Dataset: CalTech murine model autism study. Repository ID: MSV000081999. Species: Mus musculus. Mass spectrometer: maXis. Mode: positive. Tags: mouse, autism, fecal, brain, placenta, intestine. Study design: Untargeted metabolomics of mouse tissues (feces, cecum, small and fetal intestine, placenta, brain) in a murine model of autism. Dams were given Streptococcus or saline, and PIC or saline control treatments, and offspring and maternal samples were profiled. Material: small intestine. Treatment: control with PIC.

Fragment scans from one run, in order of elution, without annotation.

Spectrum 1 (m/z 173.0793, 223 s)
**big peaks (40-100%)** 150.0143 173.0805
**mid-size peaks (10-40%)** 132.0064 149.9395
**small peaks (0-10%)** 84.9551 88.0113 97.9933 110.0551 127.0018 130.1598 131.0792 143.9842 149.0092 167.9491

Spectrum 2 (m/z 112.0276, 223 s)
**big peaks (40-100%)** 112.0297
**mid-size peaks (10-40%)** 93.0214 99.0228 106.0149
**small peaks (0-10%)** 75.0095 88.0011 88.9965

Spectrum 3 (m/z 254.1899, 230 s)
**big peaks (40-100%)** 254.1923
**mid-size peaks (10-40%)** 224.1437
**small peaks (0-10%)** 82.9431 114.9705 121.0355 137.0990 195.0972 196.1139 209.1119 213.0220 213.2294 223.9257 224.1127 230.9573 234.1098 236.9620 239.0495 239.1684

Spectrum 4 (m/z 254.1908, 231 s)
**big peaks (40-100%)** 224.1456 254.1934
**small peaks (0-10%)** 85.1008 137.1003 155.9933 161.8522 162.0200 167.0685 175.0954 181.0890 182.0898 185.0024 208.1077 209.1248 210.1326 211.9766 212.0076 220.0398 221.0305 231.9347 233.0409 238.1547

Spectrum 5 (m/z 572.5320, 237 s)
**big peaks (40-100%)** 526.5060
**mid-size peaks (10-40%)** 149.0131 527.0181 570.3188
**small peaks (0-10%)** 98.9723 115.0345 116.0727 131.0073 160.0971 184.0792 195.1310 223.0603 251.8943 274.9790 280.9225 300.8842 355.2728 373.9868 411.9379 426.4573 433.9383 454.9400 456.2067 471.3961 475.9327 499.2269 501.7564 514.6738 515.3361 522.6204 526.3242 526.4250 527.9766 530.9999 535.4990 565.9893

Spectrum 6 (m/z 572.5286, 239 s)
**big peaks (40-100%)** 526.5082
**mid-size peaks (10-40%)** 167.0204 174.9884 355.2687 441.8742 526.4579 526.8560 527.0175 535.5034
**small peaks (0-10%)** 81.0691 144.0621 153.0070 172.1135 185.1620 201.0108 231.1823 267.9026 300.7605 317.0099 335.1803 337.1944 355.0003 363.8740 384.9089 391.1606 414.9559 423.3326 449.9926 458.9658 461.8735 498.0928 523.9990 526.9636 529.0217 537.0229 555.9896

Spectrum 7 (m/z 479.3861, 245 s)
**big peaks (40-100%)** 479.3907
**mid-size peaks (10-40%)** 107.0462 140.0697 154.1255 170.0240 197.0079 212.1808 220.9672 227.1414 238.9736 239.0408 272.8944 274.9738 288.9184 294.9230 297.1326 330.9230 332.9619 339.9902 348.8840 353.0347 362.9334 366.3400 376.8981 381.3844 386.9795 389.0019 408.3123 425.3483 426.3556 438.9844 442.9497 443.3422 458.1567 461.3959 476.9599

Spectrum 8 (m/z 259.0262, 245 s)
**big peaks (40-100%)** 184.9875 223.0511
**mid-size peaks (10-40%)** 131.0014 149.0114 166.9859 182.8844 222.9922 259.0242
**small peaks (0-10%)** 165.0104 175.0771 176.9529 187.1693 193.0039 195.1407 202.9993 224.0589 239.0335 239.2352 242.0118 246.9593 257.2633

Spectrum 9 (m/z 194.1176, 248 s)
**big peaks (40-100%)** 194.1159
**mid-size peaks (10-40%)** 127.0893 130.9969 135.0447 148.9867 168.9777 188.0111
**small peaks (0-10%)** 150.0179 155.0422 164.9828 188.9144 190.9798

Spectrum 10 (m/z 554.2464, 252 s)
**big peaks (40-100%)** 554.2464
**mid-size peaks (10-40%)** 518.2289 536.2326
**small peaks (0-10%)** 86.0948 169.0123 177.1277 201.0292 202.0323 204.9750 332.0723 337.2500 349.1410 357.0661 367.9412 392.1525 413.2647 423.1315 446.1622 451.4919 462.1900 464.8996 492.5816 500.2126 501.2243 517.6965 519.2231 520.1686 526.5040 528.3154 528.7497 537.2479 538.2747 539.2767 539.3012 540.2744 541.2739

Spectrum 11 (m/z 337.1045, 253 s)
**big peaks (40-100%)** 337.1066
**mid-size peaks (10-40%)** 335.2233
**small peaks (0-10%)** 167.0223 224.9754 245.0939 246.9129 253.1139 266.9830 291.1540 294.8899 299.1950 305.0034 309.1194 314.9773 327.2112 335.2680

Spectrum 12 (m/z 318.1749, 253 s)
**big peaks (40-100%)** 318.1731
**mid-size peaks (10-40%)** 76.0225 226.9386 228.9861 259.0074 301.1446
**small peaks (0-10%)** 85.0080 89.0573 95.0896 116.9622 130.9963 132.0094 136.1140 151.0955 155.0571 168.9725 181.0635 186.9870 192.0159 199.0322 205.0165 206.9670 216.1015 223.0528 236.1169 242.9458 244.0952 244.9779 246.0941 246.9812 254.9281 270.8381 279.9143 289.1356 294.1493 301.0422

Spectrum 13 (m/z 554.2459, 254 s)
**big peaks (40-100%)** 554.2458
**mid-size peaks (10-40%)** 86.0985 144.0989 164.9864 199.9970 246.9379 284.0457 344.9674 348.4007 415.1577 419.2085 420.9738 423.9631 430.9205 453.0238 463.5378 478.7624 479.9049 480.0121 491.0274 500.2155 518.2288 527.8476 529.9966 531.5009 535.0874 535.3381 536.2952 542.4799
**small peaks (0-10%)** 155.0268 360.2022 482.7229 515.0405 515.3668 536.2499 551.6001

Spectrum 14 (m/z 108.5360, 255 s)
**big peaks (40-100%)** 98.5128
**mid-size peaks (10-40%)** 87.0047 96.0104 97.5126
**small peaks (0-10%)** 104.5207

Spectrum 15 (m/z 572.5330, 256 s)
**big peaks (40-100%)** 526.5052
**mid-size peaks (10-40%)** 167.0252 187.9998 291.1580 446.0175 527.0091 559.8229
**small peaks (0-10%)** 116.0385 116.0703 131.0035 133.0059 149.0121 179.0809 212.9115 219.0388 223.0614 223.1600 229.1255 308.9165 366.9424 368.1908 426.1886 444.9439 448.2823 454.9458 455.2069 486.9838 494.9402 496.9401 507.0286 522.9835 526.4487 527.4996 535.5056 536.0075 554.5283

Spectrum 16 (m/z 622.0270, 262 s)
**big peaks (40-100%)** 622.0288
**mid-size peaks (10-40%)** 540.0042
**small peaks (0-10%)** 84.0799 129.0999 147.1199 152.9776 182.9594 188.9617 223.0979 243.9422 247.9371 272.9279 287.9518 308.0936 309.9531 319.2353 329.9571 331.9544 332.9423 339.8686 351.9606 395.9695 405.2545 444.9416 459.1736 475.9928 508.1709 521.0430 556.2599 558.0396 565.8277 591.4830 604.8386 615.5157 619.2500 619.9638

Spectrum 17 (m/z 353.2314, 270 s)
**big peaks (40-100%)** 353.2308
**mid-size peaks (10-40%)** 169.9800 240.2321 258.9352 259.0154 285.0860 287.0201
**small peaks (0-10%)** 86.0940 149.0140 156.0945 166.0527 175.0290 185.1364 200.9693 202.9540 221.9104 238.9718 240.0141 240.9847 250.9020 254.9927 258.9630 261.0284 271.0762 281.0016 293.8644 302.9425 304.8601 307.0024 325.0009

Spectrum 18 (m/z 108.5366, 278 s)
**big peaks (40-100%)** 87.0048 99.0165 105.0144
**mid-size peaks (10-40%)** 96.0088 97.0151 97.9869

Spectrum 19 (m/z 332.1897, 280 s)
**big peaks (40-100%)** 332.1885
**mid-size peaks (10-40%)** 135.0801 212.1118
**small peaks (0-10%)** 86.0057 97.0088 112.0324 132.0125 132.9889 137.1178 139.1178 149.0569 154.1199 155.0998 169.0566 173.1240 177.0747 213.1105 223.0815 224.1826 229.9803 230.1191 246.0113 256.9464 257.9794 258.1152 259.0974 260.9305 263.8564 274.1305 276.1307 286.1873 295.2362 315.1682 325.1290 330.1799 330.2194

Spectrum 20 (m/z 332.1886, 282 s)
**big peaks (40-100%)** 332.1899
**mid-size peaks (10-40%)** 212.1093
**small peaks (0-10%)** 100.0242 109.0952 132.0110 135.0765 137.0873 149.0624 150.0680 151.0591 153.0553 154.1292 161.1313 169.0646 172.1362 174.1328 175.1345 195.0196 195.0845 209.0319 215.0522 225.1227 229.9706 235.0689 248.1843 258.1163 263.9860 265.9721 280.2166 292.9623 300.1602 312.2522 315.1662 316.1678 318.9499 330.2239

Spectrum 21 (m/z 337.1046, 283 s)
**big peaks (40-100%)** 337.1046
**mid-size peaks (10-40%)** 297.1627 335.1901
**small peaks (0-10%)** 107.0717 135.1163 185.0585 193.0160 198.9675 201.0544 201.1225 207.0305 212.8028 217.0381 232.9370 239.0448 239.2355 258.1135 263.0196 266.1638 269.0241 271.0145 279.2046 282.8893 285.1167 291.0232 294.0088 295.9618 297.0073 304.9319 306.1136 316.8608 323.2340 331.2092 332.3771 335.1473 335.2228

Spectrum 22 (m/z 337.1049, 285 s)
**big peaks (40-100%)** 337.1066
**mid-size peaks (10-40%)** 121.1002 171.1104 279.9709 302.0775
**small peaks (0-10%)** 89.0593 135.0093 145.1013 169.0130 177.0534 193.9279 216.1893 238.9728 244.9823 253.9844 261.2383 263.0035 280.2136 286.9486 305.9414 307.0280 323.1906 331.2072

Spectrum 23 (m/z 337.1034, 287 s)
**big peaks (40-100%)** 131.0868 143.0851 157.1028 166.9851 169.0992 173.1350 183.1144 195.1042 209.1316 213.2439 226.1687 227.1519 241.1209 244.9984 265.0048 269.1483 271.1204 286.9770 296.9360 311.1528 317.1370 320.2694 335.2177
**mid-size peaks (10-40%)** 100.9895 131.0020 235.1425 270.9836 279.2014 293.9851 295.1205 299.1531 308.1077 313.0550 317.2306 319.2880 330.7304

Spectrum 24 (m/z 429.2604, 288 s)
**big peaks (40-100%)** 429.2584
**mid-size peaks (10-40%)** 335.9594 380.0693
**small peaks (0-10%)** 127.1102 135.1197 145.1017 147.1040 149.0136 168.1107 169.0144 193.1216 200.9681 239.2398 245.1484 246.9839 283.9727 289.0659 293.1230 295.0134 296.9330 313.2042 331.2107 338.9954 350.9123 355.1176 365.0140 372.2562 373.1035 373.1693 390.9800 413.2447 413.3388

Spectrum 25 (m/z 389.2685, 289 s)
**big peaks (40-100%)** 353.2509
**mid-size peaks (10-40%)** 95.0856 135.1181 137.1063 139.1104 169.1115 175.1121 196.1149 197.1309 207.1135 210.1304 221.1285 228.0075 229.1222 234.9632 238.9911 243.1376 245.1535 257.1539 267.1764 288.2043 307.0149 311.0127 333.9595 335.2400 338.0354 350.9055 353.2852 354.2510 371.2603 387.2135
**small peaks (0-10%)** 134.1052 211.9842 235.1477 276.9614 291.9597

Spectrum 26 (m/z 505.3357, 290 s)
**big peaks (40-100%)** 505.3342
**small peaks (0-10%)** 95.0850 116.0707 135.0772 140.0062 147.1086 173.1365 175.1265 186.9597 209.1321 217.1575 219.1727 221.0038 231.0860 234.9600 238.9828 240.2241 253.1964 296.8839 310.8791 312.0307 347.0103 387.0087 387.2584 396.2496 411.3307 434.2935 438.1481 440.2299 442.9093 466.2489 481.7547 487.3943 491.8091 500.1982 503.4252

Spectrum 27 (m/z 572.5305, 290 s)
**big peaks (40-100%)** 526.5059
**mid-size peaks (10-40%)** 84.0793 116.9858 149.0999 164.9868 235.0195 239.0220 247.9365 321.1250 352.0559 404.8911 416.9398 422.3492 426.9901 437.3986 445.3803 453.9026 453.9362 463.2329 483.2650 496.7346 501.0336 505.2352 508.9807 511.3253 521.3992 525.5334 527.0189 527.1749 528.0179 536.0127 543.4951 545.9633 547.0077 547.7824 551.0147

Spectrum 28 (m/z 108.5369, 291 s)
**big peaks (40-100%)** 98.5120
**mid-size peaks (10-40%)** 77.9997 87.0051 99.1919
**small peaks (0-10%)** 99.9533

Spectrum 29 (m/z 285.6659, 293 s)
**big peaks (40-100%)** 224.1250 233.1291 245.1390 263.1547 272.1541 274.1579
**mid-size peaks (10-40%)** 95.0823 107.0821 123.1180 133.1031 134.0296 143.0620 153.0031 159.1203 163.0762 172.0852 174.0924 178.1001 192.0938 194.0895 196.0939 200.2030 203.0951 209.1200 209.1420 215.1170 227.1305 234.1367 234.9256 242.1358 244.0906 251.1451 254.1315 259.0900 261.1193 262.8108

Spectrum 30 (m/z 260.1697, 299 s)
**big peaks (40-100%)** 223.0506 260.1700
**mid-size peaks (10-40%)** 149.0132 156.1734 167.0218 184.9883 202.9964 243.1465
**small peaks (0-10%)** 75.0289 87.0300 88.0404 116.0541 120.9956 131.0112 137.0109 156.1579 161.0806 163.1433 184.0132 185.0366 185.9877 197.1098 209.0311 214.1618 217.0805 220.9256 221.1823 243.2070 244.1472 249.9960 257.0641

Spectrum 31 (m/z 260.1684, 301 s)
**big peaks (40-100%)** 260.1653
**mid-size peaks (10-40%)** 131.0019 156.1724 167.0223 184.9926 202.9991
**small peaks (0-10%)** 76.0183 77.0279 84.0879 87.0262 90.0365 119.0019 120.0129 132.0071 149.0123 149.1303 166.9779 168.9819 171.1216 182.9675 196.0051 204.9987 214.1703 223.0409 223.0548 223.1755 223.2429 224.2717 232.1073 240.2718 242.9903 243.1466 244.1351

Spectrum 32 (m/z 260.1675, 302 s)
**big peaks (40-100%)** 149.0108 223.0472 260.1700
**mid-size peaks (10-40%)** 76.0208 81.0677 95.0879 118.9649 131.0459 156.1722 157.1792 161.0607 167.0215 184.9847 192.9997 198.8610 203.0000 237.0304 240.2587 243.1449 244.1516 249.0201
**small peaks (0-10%)** 87.0228 131.0017 148.9816 224.0447 229.0602

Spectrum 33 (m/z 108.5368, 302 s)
**big peaks (40-100%)** 86.0046 95.9988 96.0105

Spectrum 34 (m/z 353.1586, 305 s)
**big peaks (40-100%)** 353.1567
**mid-size peaks (10-40%)** 85.0661 165.0063 186.9424 196.0775 244.9221 244.9928 276.9460 302.2465 307.0710 309.1550 311.1912 334.1880 343.9548
**small peaks (0-10%)** 132.9836 202.8779 205.7639 205.7865 229.1071 274.9583 285.2693 289.0393 294.2382 297.1807 307.9630 331.1939 351.2156

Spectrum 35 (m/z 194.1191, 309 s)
**big peaks (40-100%)** 121.0344 194.1179
**mid-size peaks (10-40%)** 83.0704 89.0599 112.0313 124.9685 128.9911 135.0082 136.0485 149.0122 151.9337 157.0116 157.0756 164.9867 192.0160
**small peaks (0-10%)** 85.0843 138.0632 148.9894

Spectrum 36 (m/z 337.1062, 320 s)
**big peaks (40-100%)** 337.1040
**mid-size peaks (10-40%)** 151.0936 177.0175 207.0111 275.1661 276.2067 301.1690 306.1019 318.0868 318.9206 335.2054
**small peaks (0-10%)** 80.9492 192.9234 198.9392 210.9249 256.8994 264.0319 270.9521 288.9311 299.0793 315.0762 321.2192

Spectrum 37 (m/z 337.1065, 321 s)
**big peaks (40-100%)** 337.1058
**mid-size peaks (10-40%)** 135.0813 165.1227 202.9554 216.9767 230.9785 246.9144 263.0135 265.0735 269.0225 282.9892 296.8980 297.0832 304.9637 306.0852 335.2098 335.2637
**small peaks (0-10%)** 259.0093 274.8733 290.9068 320.1953 335.1285

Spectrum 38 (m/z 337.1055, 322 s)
**big peaks (40-100%)** 337.1081
**mid-size peaks (10-40%)** 182.1373 189.0064 251.0764 263.0080 313.1753 328.2263 335.1367 335.2170
**small peaks (0-10%)** 222.0082 233.1543 243.2709 247.0009 249.0142 274.8628 281.0611 292.9893 295.2340 311.9307 319.2232 319.2921 326.1359 335.1763

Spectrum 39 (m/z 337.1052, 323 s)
**big peaks (40-100%)** 337.1033
**mid-size peaks (10-40%)** 322.2328
**small peaks (0-10%)** 137.0591 149.0129 183.9584 193.1967 203.0561 238.9534 257.0012 260.9898 265.1366 272.8878 273.0061 280.9356 291.1944 292.2392 294.9813 300.0858 302.9508 314.9092 316.1170 318.2858 331.2314 335.0776

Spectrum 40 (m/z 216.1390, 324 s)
**big peaks (40-100%)** 216.1370
**mid-size peaks (10-40%)** 174.9339 186.9918 211.0108
**small peaks (0-10%)** 84.9572 88.9512 105.0556 129.0522 132.8839 141.0936 144.0833 146.0951 149.0083 167.0192 172.0742 174.9985 183.1022 187.1017 193.0222 193.9235 194.9538 198.1275 201.0747 211.9160
